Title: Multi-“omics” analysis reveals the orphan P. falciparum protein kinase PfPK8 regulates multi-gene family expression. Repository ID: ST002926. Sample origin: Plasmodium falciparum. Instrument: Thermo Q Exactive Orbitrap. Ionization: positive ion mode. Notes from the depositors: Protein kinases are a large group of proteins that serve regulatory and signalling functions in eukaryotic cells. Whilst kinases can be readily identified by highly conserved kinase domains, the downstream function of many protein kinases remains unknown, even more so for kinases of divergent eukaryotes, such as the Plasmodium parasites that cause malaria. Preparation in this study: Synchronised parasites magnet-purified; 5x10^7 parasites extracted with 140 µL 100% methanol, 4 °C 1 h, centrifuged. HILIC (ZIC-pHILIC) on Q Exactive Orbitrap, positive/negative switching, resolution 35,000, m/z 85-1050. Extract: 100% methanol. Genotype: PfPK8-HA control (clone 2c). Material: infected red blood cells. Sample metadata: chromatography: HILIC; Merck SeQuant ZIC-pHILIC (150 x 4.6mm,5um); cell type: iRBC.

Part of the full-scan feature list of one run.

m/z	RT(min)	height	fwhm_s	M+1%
764.530	5.60	3.7e5	39	-
816.639	5.62	3.4e5	31	-
87.846	5.62	2.2e5	5	-
1057.289	5.64	7.6e5	56	-
86.066	5.64	6.6e5	16	-
800.615	5.64	5.7e5	12	-
189.123	5.64	5.1e5	9	-
239.237	5.64	4.2e5	13	-
87.397	5.64	2.9e5	8	-
124.039	5.64	2.3e5	9	-
453.344	5.64	2.0e5	14	-
285.298	5.64	2.0e5	6	-
340.761	5.64	2.0e5	16	-
243.170	5.65	2.0e5	7	-
298.310	5.65	1.6e5	9	-
708.544	5.67	4.3e5	9	-
190.107	5.67	3.8e5	6	-
376.367	5.67	1.9e5	10	-
760.470	5.68	1.1e6	23	-
753.562	5.68	2.4e5	12	-
340.293	5.68	1.7e5	9	-
883.608	5.68	1.7e5	8	-
85.842	5.68	1.6e5	27	-
101.071	5.70	2.8e5	16	-
284.221	5.70	1.8e5	8	-
298.274	5.70	1.4e5	8	-
384.187	5.72	9.6e5	61	-
642.596	5.72	7.0e5	14	-
146.081	5.72	6.9e5	32	-
171.113	5.72	5.7e5	33	-
219.134	5.72	5.7e5	21	-
664.585	5.72	3.7e5	8	-
923.787	5.72	3.7e5	9	-
733.612	5.72	1.8e5	9	-
1205.326	5.73	6.7e5	40	-
171.149	5.73	5.6e5	4	-
397.271	5.73	4.4e5	25	-
615.405	5.73	3.8e5	8	-
984.269	5.73	3.8e5	13	-
280.263	5.73	3.6e5	11	-
678.506	5.73	1.7e5	4	-
343.161	5.75	4.5e5	20	-
605.549	5.76	5.2e5	13	-
361.321	5.76	1.7e5	7	-
133.072	5.76	1.4e5	6	-
888.798	5.79	4.2e5	8	-
606.554	5.81	2.2e5	10	-
340.260	5.82	4.2e5	20	-
860.769	5.82	3.1e5	11	-
87.397	5.82	2.9e5	7	-
832.239	5.82	2.8e5	22	-
215.129	5.82	1.9e5	17	-
168.123	5.82	1.8e5	37	-
197.152	5.82	1.8e5	48	-
123.055	5.82	1.8e5	13	-
200.201	5.82	1.7e5	8	-
626.572	5.84	8.9e5	34	42
1129.315	5.84	7.7e5	78	-
87.176	5.84	6.9e5	8	-
86.066	5.84	5.8e5	17	-
86.952	5.84	4.0e5	7	-
765.607	5.84	3.7e5	11	-
285.298	5.84	2.1e5	13	-
765.527	5.84	1.8e5	14	-
777.618	5.86	8.5e5	5	-
731.602	5.86	3.7e5	17	-
729.526	5.86	2.3e5	11	-
274.274	5.86	1.7e5	7	-
1204.328	5.87	8.4e5	44	-
1206.322	5.87	5.6e5	8	-
788.459	5.87	4.5e5	7	-
863.789	5.87	4.2e5	7	-
87.847	5.87	3.3e5	9	-
822.601	5.87	2.0e5	8	-
243.170	5.87	1.4e5	6	-
1202.334	5.89	5.2e5	16	-
815.630	5.89	2.7e5	16	-
615.572	5.89	1.9e5	19	-
760.469	5.92	9.6e5	9	-
788.769	5.92	5.9e5	15	-
357.283	5.92	3.6e5	10	-
693.525	5.92	2.9e5	19	-
220.118	5.92	1.7e5	17	-
87.511	5.94	7.8e5	5	-
440.250	5.94	7.7e5	40	-
87.176	5.94	6.1e5	12	-
369.240	5.94	4.3e5	5	-
883.606	5.94	3.5e5	3	-
172.170	5.94	3.0e5	13	-
90.409	5.94	1.4e5	30	-
265.179	5.94	1.2e5	11	-
797.588	5.95	3.5e5	11	-
834.234	5.95	2.8e5	9	-
251.164	5.95	2.6e5	10	-
89.842	5.97	1.8e5	20	-
793.559	5.97	1.7e5	8	-
223.096	5.98	5.2e5	26	-
302.150	5.98	4.9e5	7	-
161.096	5.98	4.9e5	9	-
401.342	5.98	4.4e5	7	-
609.528	5.98	3.1e5	14	-
87.847	5.98	2.7e5	10	-
177.091	5.98	1.2e5	5	-
169.086	6.00	3.9e5	19	-
750.539	6.00	3.3e5	15	-
663.574	6.00	3.3e5	5	-
759.644	6.00	1.8e5	9	-
691.509	6.01	3.8e5	15	-
664.586	6.01	3.3e5	15	-
753.562	6.01	3.2e5	13	-
739.510	6.01	3.0e5	25	-
724.526	6.01	1.4e5	12	-
349.265	6.01	1.2e5	5	-
87.735	6.03	1.1e6	8	-
1203.334	6.03	6.0e5	26	-
86.952	6.03	3.2e5	11	-
1207.322	6.03	3.1e5	21	-
734.639	6.03	1.8e5	17	-
255.145	6.03	1.5e5	11	-
627.575	6.05	3.6e5	9	-
284.222	6.05	1.9e5	13	-
354.273	6.05	1.5e5	7	-
250.188	6.05	1.3e5	6	-
649.632	6.08	1.5e5	9	-
861.772	6.09	1.6e5	7	-
609.528	6.11	1.2e5	15	-
86.066	6.13	4.4e5	10	-
760.770	6.14	5.2e5	15	-
728.522	6.14	5.0e5	20	-
868.739	6.14	3.7e5	4	-
217.107	6.14	3.2e5	10	-
797.587	6.14	2.7e5	10	-
215.129	6.14	1.3e5	7	-
87.735	6.16	1.1e6	8	-
760.469	6.16	6.3e5	11	-
894.753	6.16	5.8e5	68	-
87.176	6.16	4.6e5	14	-
161.096	6.16	3.7e5	6	-
381.297	6.16	3.6e5	10	-
1207.324	6.16	3.3e5	12	-
343.161	6.16	1.8e5	6	-
262.165	6.16	1.4e5	4	-
761.735	6.17	4.8e5	8	-
1133.304	6.17	3.2e5	9	-
132.065	6.17	2.4e5	11	-
87.287	6.17	2.1e5	10	-
921.772	6.19	1.3e5	7	-
369.240	6.19	1.2e5	12	-
951.821	6.21	1.6e5	9	-
157.086	6.21	1.4e5	5	-
832.586	6.21	1.2e5	13	-
340.259	6.22	1.3e5	7	-
847.757	6.24	6.9e5	70	-
948.798	6.24	2.8e5	6	-
869.741	6.24	1.3e5	5	-
401.341	6.25	3.1e5	8	-
891.819	6.25	1.5e5	8	-
1059.286	6.25	1.4e5	9	-
753.562	6.29	2.7e5	8	-
87.735	6.30	9.6e5	4	-
871.758	6.30	6.5e5	70	-
627.576	6.30	2.2e5	14	-
90.409	6.30	1.7e5	12	-
649.630	6.30	1.3e5	6	-
86.066	6.32	3.7e5	16	-
650.643	6.32	2.4e5	28	-
952.832	6.32	1.1e5	7	-
661.561	6.33	2.6e5	8	-
304.176	6.33	1.2e5	12	-
887.787	6.35	2.8e5	8	-
453.344	6.35	1.3e5	13	-
188.128	6.35	1.1e5	6	-
1202.334	6.36	5.8e5	66	-
678.508	6.36	2.4e5	14	-
615.572	6.36	2.2e5	12	-
441.253	6.36	1.3e5	14	-
246.133	6.36	1.2e5	22	-
585.529	6.36	1.1e5	7	-
334.186	6.38	2.8e5	7	-
803.633	6.40	2.2e5	6	-
815.625	6.40	1.3e5	24	-
846.754	6.41	1.0e6	104	-
771.573	6.41	3.8e5	7	-
788.771	6.41	3.7e5	17	-
161.096	6.41	3.4e5	6	-
314.280	6.43	9.0e5	56	-
87.400	6.43	7.0e5	22	-
923.788	6.43	4.9e5	75	-
418.201	6.43	4.6e5	46	-
860.770	6.43	4.3e5	66	-
87.511	6.43	3.4e5	5	-
761.737	6.43	3.1e5	16	-
927.819	6.43	2.6e5	6	-
184.067	6.43	1.1e5	14	-
185.128	6.44	2.4e5	9	-
880.590	6.44	2.1e5	14	-
650.641	6.46	2.4e5	6	-
90.633	6.46	1.9e5	18	-
760.399	6.48	2.6e5	11	-
530.282	6.48	2.0e5	9	-
604.537	6.48	1.7e5	14	-
797.587	6.49	1.8e5	6	-
318.191	6.51	3.3e5	4	-
87.511	6.51	3.0e5	8	-
891.821	6.51	2.0e5	10	-
87.847	6.51	1.8e5	29	-
188.128	6.51	1.7e5	6	-
1004.789	6.51	1.6e5	10	-
200.201	6.52	2.8e5	17	-
1030.803	6.52	1.8e5	15	-
276.144	6.52	1.7e5	13	-
168.123	6.56	3.2e5	51	-
362.217	6.56	2.1e5	10	-
419.315	6.56	1.5e5	24	-
820.738	6.57	3.7e5	46	-
886.785	6.57	3.7e5	50	-
883.609	6.57	3.7e5	55	-
1032.819	6.57	2.1e5	10	-
101.071	6.57	1.7e5	10	-
889.803	6.59	2.7e5	32	-
788.464	6.60	2.7e5	12	-
729.526	6.60	1.7e5	9	-
90.633	6.62	1.5e5	7	-
759.630	6.62	1.5e5	5	-
904.830	6.63	8.4e5	88	-
87.735	6.63	6.7e5	17	-
862.785	6.63	6.5e5	83	-
890.815	6.63	3.9e5	55	-
950.816	6.63	3.8e5	52	-
888.801	6.63	3.8e5	52	-
834.753	6.63	3.5e5	28	-
87.511	6.63	2.9e5	9	-
861.772	6.63	2.6e5	6	-
949.801	6.63	2.0e5	18	-
578.523	6.63	1.8e5	5	-
859.758	6.63	1.5e5	14	-
649.633	6.63	1.5e5	7	-
97.198	6.63	1.3e5	10	-
90.520	6.63	1.3e5	39	-
870.754	6.65	1.1e6	79	-
924.800	6.65	9.4e5	91	70
836.768	6.65	4.0e5	51	-
920.768	6.65	3.7e5	60	-
130.966	6.65	3.3e5	5	-
884.769	6.65	3.0e5	17	-
760.771	6.65	2.6e5	10	-
250.188	6.65	2.0e5	8	-
822.753	6.67	7.4e5	73	54
357.283	6.67	2.9e5	85	-
251.164	6.67	2.5e5	6	-
177.091	6.67	2.0e5	8	-
278.160	6.67	1.8e5	9	-
111.044	6.67	1.8e5	6	-
798.537	6.67	1.7e5	20	-
161.096	6.68	3.3e5	10	-
858.754	6.68	3.0e5	12	-
172.169	6.68	2.6e5	10	-
315.284	6.68	1.7e5	9	-
97.065	6.68	1.4e5	4	-
100.112	6.68	1.3e5	24	-
849.773	6.70	1.1e6	74	-
851.788	6.70	8.6e5	96	37
789.554	6.70	3.1e5	44	-
90.409	6.70	2.6e5	12	-
946.785	6.70	2.5e5	8	-
86.066	6.70	2.4e5	8	-
97.422	6.70	1.8e5	28	-
808.737	6.70	1.7e5	6	-
863.789	6.72	3.8e5	54	-
895.757	6.72	3.7e5	22	-
302.305	6.72	2.0e5	6	-
835.756	6.72	1.6e5	17	-
678.507	6.72	1.5e5	11	-
912.797	6.73	2.1e5	5	-
793.560	6.73	1.4e5	11	-
90.520	6.73	1.1e5	11	-
87.400	6.75	4.6e5	8	-
868.738	6.75	3.6e5	27	-
813.627	6.75	2.2e5	9	-
813.551	6.75	2.0e5	32	-
865.580	6.76	1.7e5	16	-
952.828	6.79	1.9e5	24	-
1032.818	6.79	1.5e5	22	-
921.772	6.81	3.0e5	49	-
116.070	6.81	1.7e5	6	-
86.066	6.81	1.6e5	7	-
115.075	6.81	1.5e5	7	-
196.105	6.81	1.2e5	18	-
294.206	6.81	1.1e5	26	-
141.091	6.83	1.5e5	26	-
834.600	6.84	2.8e5	5	-
90.409	6.84	2.8e5	5	-
838.631	6.84	1.2e5	6	-
97.198	6.86	1.3e5	5	-
393.312	6.87	1.2e5	7	-
905.834	6.89	4.2e5	54	-
927.818	6.89	2.9e5	48	73
824.760	6.89	1.4e5	22	-
892.734	6.89	1.3e5	13	-
922.783	6.90	7.6e5	67	-
87.400	6.90	3.9e5	15	-
887.789	6.90	2.6e5	5	-
761.734	6.90	2.2e5	8	-
87.511	6.90	1.8e5	8	-
793.560	6.90	1.5e5	9	-
821.742	6.92	2.4e5	54	-
90.633	6.92	2.1e5	21	-
951.820	6.92	1.9e5	22	-
86.066	6.92	1.8e5	9	-
232.154	6.92	1.7e5	8	-
278.160	6.92	1.7e5	5	-
96.974	6.92	1.2e5	21	-
288.290	6.94	2.3e5	17	-
284.222	6.94	2.3e5	9	-
760.440	6.95	3.0e5	14	50
678.508	6.95	1.8e5	7	-
739.510	6.95	1.5e5	21	-
910.784	6.95	1.4e5	6	-
288.180	6.95	1.3e5	8	-
662.570	6.95	1.1e5	19	-
838.557	6.97	1.8e5	11	-
835.755	6.99	1.4e5	13	-
530.282	6.99	1.2e5	7	-
845.740	7.00	2.7e5	12	-
878.812	7.02	8.7e5	107	42
87.735	7.02	3.9e5	12	-
864.799	7.02	3.4e5	72	-
952.831	7.02	2.2e5	14	-
276.196	7.02	2.1e5	29	-
906.841	7.02	1.9e5	8	-
275.277	7.02	1.7e5	5	-
90.521	7.02	1.6e5	11	-
906.259	7.02	1.5e5	14	-
708.544	7.02	1.4e5	8	-
111.080	7.02	1.3e5	6	-
393.312	7.02	1.2e5	5	-
947.789	7.03	1.6e5	13	-
865.579	7.03	1.4e5	18	-
187.126	7.03	1.3e5	7	-
918.750	7.03	1.2e5	14	-
100.112	7.03	1.1e5	19	-
844.738	7.05	6.1e5	80	-
251.164	7.05	2.7e5	5	-
130.966	7.05	2.3e5	11	-
100.089	7.05	1.2e5	22	-
912.798	7.05	1.1e5	8	-
274.274	7.06	6.9e5	22	-
812.545	7.06	5.4e5	45	-
836.541	7.06	1.5e5	12	68
892.820	7.06	1.4e5	6	-
97.198	7.06	1.4e5	7	-
885.772	7.06	1.3e5	17	-
1033.821	7.06	1.2e5	11	-
803.634	7.06	1.2e5	17	-
90.633	7.08	2.7e5	8	-
810.528	7.08	1.4e5	14	-
233.915	7.10	1.4e5	4	-
790.557	7.11	1.1e6	73	-
693.526	7.11	2.1e5	14	-
859.758	7.11	1.3e5	20	-
884.614	7.11	1.2e5	22	-
90.744	7.13	1.7e5	5	-
87.400	7.15	2.1e5	7	-
239.149	7.15	1.9e5	12	-
814.559	7.15	1.6e5	57	-
115.075	7.16	1.5e5	5	-
206.139	7.16	1.3e5	9	-
880.589	7.18	2.4e5	27	-
153.091	7.18	1.4e5	13	-
912.799	7.18	1.4e5	6	-
166.050	7.18	1.3e5	11	-
497.338	7.18	1.1e5	10	-
813.553	7.19	2.1e5	35	-
97.422	7.19	1.3e5	19	-
122.081	7.19	1.2e5	9	-
376.233	7.19	1.1e5	13	-
788.550	7.24	6.7e5	55	-
791.561	7.24	5.5e5	64	-
762.532	7.24	2.2e5	24	56
470.371	7.24	1.2e5	11	-
87.518	7.24	1.1e5	10	-
786.534	7.26	2.3e5	44	-
195.123	7.27	1.0e6	7	-
212.149	7.27	3.3e5	5	-
453.343	7.27	2.1e5	6	-
679.511	7.27	1.2e5	7	-
355.064	7.30	1.5e5	8	-
104.071	7.34	2.1e5	4	-
760.733	7.34	1.4e5	11	-
132.065	7.34	1.3e5	5	-
316.175	7.34	1.2e5	4	-
855.578	7.34	1.1e5	12	-
87.518	7.40	1.4e5	12	-
116.070	7.43	1.8e5	37	-
819.723	7.45	1.1e5	6	-
172.169	7.46	2.5e5	57	-
813.846	7.46	1.3e5	9	-
830.717	7.51	1.8e5	22	-
285.254	7.53	1.5e5	12	-
837.683	7.53	1.2e5	23	-
